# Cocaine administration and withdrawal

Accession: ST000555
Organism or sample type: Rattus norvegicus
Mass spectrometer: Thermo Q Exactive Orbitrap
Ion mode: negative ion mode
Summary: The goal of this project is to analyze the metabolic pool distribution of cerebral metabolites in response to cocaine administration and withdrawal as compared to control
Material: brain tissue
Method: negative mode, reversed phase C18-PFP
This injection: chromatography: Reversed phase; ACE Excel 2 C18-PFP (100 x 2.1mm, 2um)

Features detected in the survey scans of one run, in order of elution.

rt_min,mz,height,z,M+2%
3.07,265.1,1.0e6,1,6
3.07,530.9,3.0e5,1,12
3.09,293.1,1.1e5,1,8
3.11,226.1,1.1e5,1,-
3.11,228.1,4.7e4,1,-
3.12,242.0,9.3e5,1,-
3.12,244.0,8.5e5,1,1
3.12,486.8,3.0e5,1,-
3.12,484.8,1.6e5,-,-
3.12,488.7,1.6e5,1,-
3.12,509.0,8.0e4,1,-
3.12,486.1,6.8e4,-,-
3.14,528.3,2.0e5,1,8
3.27,337.1,1.8e5,1,4
3.40,935.2,7.0e4,1,-
3.46,895.0,3.6e5,1,4
3.46,952.1,7.5e4,1,11
3.46,596.6,7.2e4,-,-
3.46,866.7,4.6e4,-,-
3.46,936.8,4.9e4,-,-
3.46,850.6,4.5e4,1,-
3.49,329.3,4.9e4,1,-
3.52,578.5,4.9e4,1,-
3.53,723.2,1.2e5,1,-
3.53,964.5,6.0e4,-,-
3.54,774.1,8.6e4,-,-
3.60,513.1,9.6e4,1,7
3.60,451.4,1.2e5,1,5
3.76,998.4,4.5e4,-,-
3.80,969.3,5.6e4,1,10
3.81,869.5,5.5e4,1,24
3.83,457.2,1.0e5,1,13
3.86,988.3,6.1e4,1,-
3.86,987.5,4.8e4,-,-
3.92,597.0,1.8e5,1,-
3.92,796.2,9.0e4,1,-
3.93,647.7,4.9e4,-,-
3.96,680.3,7.0e4,-,-
3.97,980.8,9.6e4,1,6
4.07,158.2,2.4e6,1,1
4.07,157.3,4.7e5,-,-
4.07,156.3,8.3e4,-,-
4.08,355.2,5.1e4,1,8
4.11,243.2,2.7e5,1,-
4.11,509.3,1.3e5,1,9
4.11,997.4,7.1e4,1,21
4.11,487.3,9.6e5,1,5
4.11,975.4,9.8e4,1,17
4.13,283.2,1.4e5,1,3
4.18,393.3,1.1e5,1,13
4.18,444.2,7.5e4,1,-
4.40,285.2,3.5e5,1,3
4.46,471.3,7.2e4,1,-
4.46,309.2,6.1e4,1,13
4.46,444.2,5.5e4,1,-
4.52,471.3,1.3e5,1,6
4.53,333.3,2.3e5,1,4
4.60,157.1,5.5e4,1,-
4.61,335.2,5.9e4,1,22
4.63,239.1,7.6e4,1,-
4.65,293.2,5.5e5,1,2
4.65,377.0,4.6e4,1,11
4.67,311.3,7.1e5,1,3
4.67,155.2,7.7e4,-,-
4.67,333.2,6.4e4,1,-
4.68,243.2,1.2e5,1,-
4.69,305.1,5.3e4,1,-
4.71,335.3,5.9e4,1,-
4.77,320.2,4.9e4,1,-
4.80,380.0,1.2e5,1,-
4.80,382.0,7.1e4,1,25
4.82,406.3,1.2e5,1,6
4.82,422.2,9.5e4,1,10
4.85,999.8,5.5e4,-,-
4.86,541.3,9.0e4,1,11
4.87,313.3,3.5e5,1,4
4.87,277.2,5.9e4,1,-
4.88,361.3,6.8e4,1,-
4.89,394.3,1.9e5,1,6
4.90,190.2,5.9e6,1,1
4.90,189.4,1.5e6,-,-
4.90,241.2,7.0e5,1,4
4.90,188.4,1.5e5,-,-
4.91,215.2,8.0e4,1,-
4.92,171.2,4.9e4,1,-
4.95,422.3,7.9e4,1,12
4.98,412.9,1.1e5,1,-
4.99,514.3,1.2e5,1,12
5.00,379.3,1.9e6,1,8
5.00,243.3,2.3e5,1,-
5.00,781.4,1.1e5,1,21
5.00,759.0,6.1e4,1,21
5.00,401.3,4.8e4,1,-
5.00,445.1,4.5e4,-,-
5.01,241.2,3.3e5,1,-
5.01,444.9,4.9e4,-,-
5.01,407.3,8.1e5,1,4
5.01,491.0,8.5e4,1,6
5.01,837.5,8.5e4,-,-
5.01,815.4,5.4e4,1,17
5.01,809.4,4.4e4,1,17
5.03,223.2,8.9e4,1,-
5.03,279.2,6.5e4,1,-
5.03,267.2,4.5e4,-,-
5.04,316.2,4.7e4,-,-
5.04,227.2,4.4e4,1,-
5.05,243.2,1.4e6,1,2
5.07,221.2,2.0e6,1,-
5.07,269.2,2.7e5,1,-
5.07,255.2,1.6e5,1,-
5.07,197.2,1.5e5,1,-
5.07,327.2,5.6e4,1,-
5.08,277.2,4.9e5,1,-
5.08,462.9,6.1e4,-,-
5.09,249.2,2.3e5,1,-
5.12,272.3,1.5e5,1,-
5.12,241.2,1.8e5,1,-
5.13,317.1,2.7e5,1,-
5.13,659.3,1.3e5,1,-
5.13,681.3,6.5e4,1,-
5.14,271.2,6.9e5,-,-
5.14,295.3,2.0e5,-,-
5.14,635.3,7.5e5,1,8
5.14,657.3,2.1e5,1,-
5.15,267.2,6.8e4,-,-
5.16,391.4,1.7e5,1,-
5.16,293.2,5.4e4,-,-
5.16,247.2,1.1e7,1,2
5.16,223.1,2.2e6,1,-
5.16,495.9,6.6e4,1,-
5.17,199.2,1.3e6,1,2
5.17,363.2,4.6e5,1,8
5.17,211.2,2.6e5,1,-
5.18,297.3,6.7e5,1,-
5.18,661.2,6.1e5,1,9
5.18,683.3,1.9e5,1,7
5.18,330.3,8.8e4,-,-
5.19,285.3,9.6e4,-,-
5.20,397.2,1.1e5,-,-
5.22,265.2,9.0e4,-,-
5.22,286.2,8.2e4,-,-
5.22,261.2,6.1e4,-,-
5.22,225.2,8.6e6,1,2
5.22,282.3,1.0e5,-,-
5.22,356.9,4.6e4,-,-
5.23,297.2,8.0e5,-,-
5.23,474.4,8.8e4,-,-
5.23,475.1,6.7e4,-,-
5.23,663.3,6.4e4,1,17
5.23,249.2,1.9e7,1,-
5.23,498.9,5.7e5,-,-
5.23,273.1,1.3e5,1,-
5.23,295.0,1.0e5,-,-
5.23,501.1,7.8e4,-,-
5.23,439.2,5.8e4,-,-
5.23,475.8,5.1e4,1,-
5.23,294.4,4.7e4,-,-
5.23,283.3,4.5e4,-,-
5.24,213.2,2.3e7,1,1
5.24,426.8,5.2e5,1,-
5.24,462.7,1.9e5,-,-
5.24,591.3,1.4e5,1,-
5.24,438.9,1.3e5,1,-
5.24,398.3,1.2e5,-,-
5.24,237.2,1.2e5,1,-
5.24,425.5,4.6e4,-,-
5.25,299.2,2.7e6,1,3
5.25,281.3,4.6e5,-,-
5.25,258.8,6.8e4,-,-
5.25,354.9,1.4e5,-,-
5.25,385.1,7.6e4,1,18
5.25,233.2,7.4e4,1,-
5.25,354.2,5.7e4,-,-
5.26,398.9,2.4e5,1,9
5.27,275.2,5.5e6,1,2
5.27,311.2,6.9e5,1,8
5.28,251.2,5.9e6,1,-
5.28,542.3,8.4e4,1,-
5.28,263.3,8.3e4,1,-
5.28,287.2,6.3e4,1,-
5.28,269.3,4.9e4,-,-
5.28,239.2,2.0e6,1,-
5.28,617.3,1.2e6,1,-
5.28,518.3,1.4e5,-,-
5.28,291.3,1.3e5,1,-
5.28,929.0,4.7e4,1,-
5.29,478.9,7.4e4,-,-
5.29,421.4,4.8e4,-,-
5.30,254.4,5.3e6,1,-
5.30,593.3,1.7e6,1,-
5.30,482.0,2.1e5,-,-
5.30,509.4,6.5e4,-,-
5.30,227.2,2.2e7,1,1
5.30,455.2,4.5e5,-,-
5.30,494.2,2.9e5,1,-
5.30,504.4,2.4e5,-,-
5.30,273.0,1.2e5,-,-
5.30,601.5,1.0e5,-,-
5.31,301.2,4.3e7,1,3
5.31,569.4,1.5e6,1,7
5.31,504.8,1.0e6,-,-
5.31,454.7,3.3e5,-,-
5.31,323.0,2.7e5,-,-
5.31,604.9,2.5e5,-,-
5.31,893.1,8.1e4,-,-
5.31,552.2,6.6e4,-,-
5.31,277.3,2.9e7,1,3
5.31,579.9,8.2e5,-,-
5.31,660.5,1.7e5,-,-
5.31,503.3,6.9e4,-,-
5.31,656.3,6.6e4,-,-
5.32,530.8,2.5e6,1,-
5.32,554.8,1.1e6,1,-
5.32,579.0,3.2e5,-,-
5.32,265.3,3.0e5,1,-
5.32,529.8,2.2e5,-,-
5.32,636.4,6.4e4,-,-
5.32,609.1,6.0e4,-,-
5.33,325.2,1.1e6,1,-
5.33,457.2,1.1e5,-,-
5.33,365.5,1.0e5,-,-
5.33,876.1,8.4e4,-,-
5.33,346.3,8.2e4,-,-
5.33,293.3,6.0e4,-,-
5.33,535.1,6.0e4,-,-
5.33,519.4,4.5e4,-,-
5.34,253.2,1.1e8,1,2
5.34,506.9,2.9e7,1,5
5.34,506.0,5.1e6,-,-
5.34,298.9,1.5e6,1,-
5.34,585.2,1.4e5,-,-
5.34,901.1,7.1e4,-,-
5.34,619.3,2.9e6,1,-
5.34,494.7,1.8e6,-,-
5.34,520.3,4.0e5,-,-
5.34,345.3,1.8e5,-,-
5.34,537.7,9.8e4,-,-
5.34,366.1,5.1e4,-,-
5.35,617.3,6.1e4,-,-
5.35,921.3,5.8e4,-,-
5.35,595.3,3.7e6,1,7
5.35,556.9,3.5e5,-,-
5.35,556.3,3.1e5,-,-
5.35,612.3,8.4e4,-,-
5.35,660.5,8.0e4,-,-
5.36,241.3,9.2e6,1,2
5.36,521.2,2.8e5,-,-
5.36,655.1,1.4e5,-,-
5.36,315.2,1.0e5,-,-
5.36,287.1,8.0e4,-,-
5.36,497.4,5.8e4,-,-
5.37,327.2,7.5e6,1,-
5.37,631.9,3.3e5,-,-
5.37,532.8,2.7e5,-,-
5.37,545.1,1.9e5,-,-
5.37,348.9,1.8e5,-,-
5.37,636.4,5.7e4,-,-
5.37,862.4,5.6e4,-,-
5.37,388.0,5.3e4,-,-
5.37,713.5,5.1e4,-,-
5.37,674.6,4.8e4,-,-
5.37,303.3,4.5e7,1,3
5.37,606.9,3.0e6,1,-
5.37,581.9,1.5e6,-,-
5.37,607.9,1.3e6,-,-
5.37,339.3,8.5e5,1,16
5.37,481.3,7.1e5,1,13
5.37,635.0,2.3e5,-,-
5.37,350.0,1.0e5,-,-
5.37,387.0,9.7e4,-,-
5.37,748.6,5.7e4,-,-
5.37,642.4,5.1e4,-,-
5.37,897.4,5.1e4,-,-
5.38,279.3,6.7e7,1,2
5.38,558.9,9.5e6,1,5
5.38,582.9,5.8e6,1,5
5.38,557.7,8.3e5,-,-
5.38,325.0,6.5e5,-,-
5.38,638.3,2.8e5,1,13
5.38,878.5,7.2e4,-,-
5.38,297.3,6.3e4,-,-
5.38,725.2,5.9e4,-,-
5.38,858.5,5.4e4,-,-
5.39,621.4,3.8e5,1,7
5.39,571.3,2.0e5,-,-
5.39,632.8,1.5e5,-,-
5.39,459.5,5.5e4,-,-
5.39,376.9,5.2e4,-,-
5.39,624.9,4.6e4,-,-
5.39,939.7,4.4e4,-,-
5.39,267.3,1.3e7,1,2
5.39,608.8,1.5e6,1,-
5.39,546.2,5.6e5,-,-
5.39,571.1,3.6e5,-,-
5.39,633.6,2.0e5,-,-
5.39,291.3,1.6e5,1,-
5.39,572.4,1.4e5,-,-
5.39,313.1,1.0e5,-,-
5.39,312.5,1.0e5,-,-
5.39,789.5,4.4e4,-,-
5.40,329.3,3.6e7,1,4
5.40,658.8,1.7e6,1,16
5.40,596.7,6.0e5,-,-
5.40,657.9,5.0e5,-,-
5.40,547.5,1.9e5,-,-
5.40,681.6,1.2e5,-,-
5.40,374.8,1.1e5,-,-
5.41,585.0,5.9e5,-,-
5.41,534.9,4.8e5,1,-
5.41,286.5,2.4e5,-,-
5.41,533.7,1.6e5,-,-
5.41,352.3,9.7e4,-,-
5.41,873.7,5.7e4,-,-
5.41,534.5,4.1e5,-,-
5.41,351.2,1.8e5,-,-
5.41,544.3,1.6e5,-,-
5.41,645.7,8.8e4,1,-
5.42,510.1,7.3e6,-,-
5.42,522.3,3.3e6,1,7
5.42,584.3,3.5e5,-,-
5.42,508.1,1.7e5,-,-
5.42,634.6,1.4e5,-,-
5.42,435.4,1.4e5,-,-
5.42,875.1,1.3e5,-,-
5.42,857.5,1.2e5,-,-
5.42,389.1,7.6e4,-,-
5.42,317.2,7.4e4,-,-
5.42,701.4,5.9e4,-,-
5.43,255.3,1.2e8,1,2
5.43,510.9,3.8e7,1,6
5.43,305.3,1.7e7,1,3
5.43,560.9,4.0e6,-,-
5.43,597.3,2.4e6,1,8
5.43,560.3,1.7e6,-,-
5.43,611.0,1.3e6,-,-
5.43,300.9,1.0e6,1,-
5.43,637.1,3.1e5,1,-
5.43,588.2,1.2e5,-,-
5.43,589.4,8.5e4,-,-
5.43,862.8,7.3e4,-,-
5.43,861.5,6.1e4,-,-
5.43,852.1,5.2e4,-,-
5.43,367.9,1.6e5,-,-
5.43,859.9,9.3e4,-,-
5.43,353.2,8.6e4,-,-
5.44,537.0,4.2e6,1,-
5.44,536.1,5.0e5,-,-
5.44,293.3,5.0e5,1,-
5.45,473.4,2.1e6,1,6
5.45,267.3,3.7e5,-,-
5.45,613.2,7.5e5,1,18
5.45,585.5,5.1e5,1,-
5.45,365.1,1.9e5,-,-
5.45,299.3,8.3e4,-,-
5.46,281.3,1.3e8,1,3
5.46,562.9,4.6e7,1,6
5.46,562.0,7.0e6,-,-
5.46,498.4,1.2e6,1,15
5.46,328.0,5.8e5,-,-
5.46,355.4,1.5e5,1,-
5.46,930.5,8.6e4,-,-
5.46,376.6,8.4e4,-,-
5.46,381.3,8.2e4,-,-
5.46,602.3,8.2e4,1,-
5.46,632.8,7.0e4,-,-
5.46,311.2,6.6e4,-,-
5.46,952.4,6.0e4,-,-
5.46,588.8,4.7e4,-,-
5.46,899.9,4.4e4,-,-
5.47,326.9,1.5e6,-,-
5.47,627.1,1.9e5,1,-
5.47,314.0,1.2e5,-,-
5.47,717.8,7.6e4,-,-
5.47,640.4,7.4e5,1,7
5.47,834.6,1.2e5,1,-
5.47,379.1,1.1e5,-,-
5.47,393.4,9.4e4,-,-
5.47,602.9,9.0e4,-,-
5.48,550.9,1.5e6,-,-
5.48,612.6,5.2e5,-,-
5.48,549.9,1.6e5,-,-
5.48,878.5,1.2e5,1,-
5.48,517.4,4.6e4,-,-
5.49,331.3,7.4e6,1,4
5.49,248.3,2.0e5,1,-
5.49,877.7,4.8e4,-,-
5.49,667.4,4.8e4,-,-
5.49,302.5,1.5e5,1,-
5.51,205.2,8.6e5,1,1
5.51,450.3,7.9e5,1,5
5.51,319.3,2.9e5,1,-
5.51,900.9,8.3e4,1,-
5.51,533.3,4.5e4,-,-
5.51,269.3,1.6e7,1,2
5.51,539.0,3.2e5,-,-
5.51,539.9,2.5e5,1,6
5.51,314.9,1.9e5,1,-
5.51,538.3,1.6e5,-,-
5.51,577.9,5.4e4,-,-
5.52,307.3,2.8e6,1,3
